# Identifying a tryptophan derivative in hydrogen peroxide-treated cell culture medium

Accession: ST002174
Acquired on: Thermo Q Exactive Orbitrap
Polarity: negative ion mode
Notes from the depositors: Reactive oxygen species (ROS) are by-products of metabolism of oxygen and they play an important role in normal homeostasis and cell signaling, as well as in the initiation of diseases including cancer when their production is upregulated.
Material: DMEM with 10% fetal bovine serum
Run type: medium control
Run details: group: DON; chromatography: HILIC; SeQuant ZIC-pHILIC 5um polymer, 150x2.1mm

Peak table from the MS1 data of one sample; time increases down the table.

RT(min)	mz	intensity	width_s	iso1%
10.75	174.9852	8.7e4	32	-
10.75	322.0490	8.2e4	16	-
10.75	159.0372	7.8e4	6	-
10.75	168.0351	7.0e4	11	-
10.75	88.0029	6.8e4	15	-
10.75	171.0654	6.5e4	26	-
10.75	122.0236	5.7e4	35	-
10.75	119.0469	4.3e4	9	-
10.75	330.9190	4.2e4	8	-
10.75	214.8036	3.3e4	19	-
10.75	164.8352	3.2e4	9	-
10.75	245.0778	2.9e4	6	-
10.75	162.0187	2.7e4	25	-
10.75	161.0345	2.6e4	13	-
10.75	78.9492	2.5e4	8	-
10.79	176.0087	1.2e5	13	-
10.79	318.0102	1.2e5	10	-
10.79	137.0234	1.1e5	43	-
10.79	241.0290	8.0e4	21	-
10.79	282.0334	7.8e4	9	-
10.79	144.0656	7.3e4	25	-
10.79	94.2009	6.3e4	14	-
10.79	122.0569	6.2e4	12	-
10.79	158.0813	5.8e4	22	-
10.79	91.0386	5.1e4	13	-
10.79	127.0138	5.0e4	33	-
10.79	93.6290	4.7e4	8	-
10.79	92.9588	4.5e4	46	-
10.79	898.7336	4.5e4	20	-
10.79	112.9220	4.3e4	44	-
10.79	247.0402	4.3e4	9	-
10.79	237.1242	3.8e4	210	-
10.79	150.0550	3.7e4	13	-
10.79	186.9991	3.4e4	22	-
10.79	170.0814	3.4e4	30	-
10.79	809.2728	3.2e4	10	-
10.81	260.9801	1.8e5	17	-
10.81	306.1001	1.7e5	8	-
10.81	142.0500	1.6e5	24	-
10.81	245.0431	1.2e5	11	-
10.81	118.0736	9.7e4	11	-
10.81	190.0139	8.4e4	17	-
10.81	152.8711	6.9e4	12	-
10.81	146.0238	6.4e4	29	-
10.81	256.2361	4.9e4	14	-
10.81	662.1037	4.6e4	13	-
10.81	303.1250	4.5e4	19	-
10.81	211.9731	4.3e4	8	-
10.81	178.0058	4.3e4	8	-
10.81	395.0966	4.2e4	30	-
10.81	113.0597	4.0e4	49	-
10.81	295.0552	3.8e4	8	-
10.81	288.9088	3.7e4	12	-
10.81	110.9334	3.2e4	14	-
10.81	136.0393	2.9e4	61	-
10.81	138.8591	2.9e4	13	-
10.81	207.8610	2.8e4	8	-
10.81	184.0608	2.6e4	19	-
10.81	88.3865	2.5e4	17	-
10.84	116.0342	2.3e5	42	-
10.84	258.9822	1.8e5	13	-
10.84	175.0603	1.5e5	13	-
10.84	160.8411	1.0e5	10	-
10.84	169.8328	9.7e4	11	-
10.84	74.9607	9.2e4	11	-
10.84	80.9157	8.4e4	48	-
10.84	133.0510	7.8e4	11	-
10.84	108.9364	6.5e4	16	-
10.84	257.0778	5.0e4	8	-
10.84	227.9510	4.9e4	11	-
10.84	154.8681	4.2e4	22	-
10.84	403.0824	3.8e4	13	-
10.84	270.0653	3.6e4	11	-
10.84	213.9702	3.3e4	8	-
10.84	76.9578	3.3e4	8	-
10.84	139.0391	3.2e4	28	-
10.84	191.0188	2.6e4	14	-
10.84	118.9506	2.5e4	11	-
10.86	197.8073	2.0e5	10	-
10.86	80.9640	1.7e5	43	-
10.86	134.8650	1.6e5	33	-
10.86	136.8622	1.5e5	19	-
10.86	143.0704	1.4e5	41	-
10.86	103.0389	1.2e5	64	-
10.86	98.0236	1.1e5	117	-
10.86	132.0557	1.1e5	14	-
10.86	167.8358	1.1e5	10	-
10.86	162.8382	1.1e5	13	-
10.86	253.9146	1.0e5	8	-
10.86	171.1382	8.5e4	69	-
10.86	251.9176	8.3e4	7	-
10.86	199.8045	8.0e4	10	-
10.86	87.0440	7.8e4	77	-
10.86	173.0446	7.7e4	32	-
10.86	145.0510	7.5e4	15	-
10.86	131.0352	7.0e4	10	-
10.86	164.0708	6.0e4	30	-
10.86	136.8907	5.9e4	16	-
10.86	131.0703	5.8e4	42	-
10.86	203.0557	5.7e4	10	-
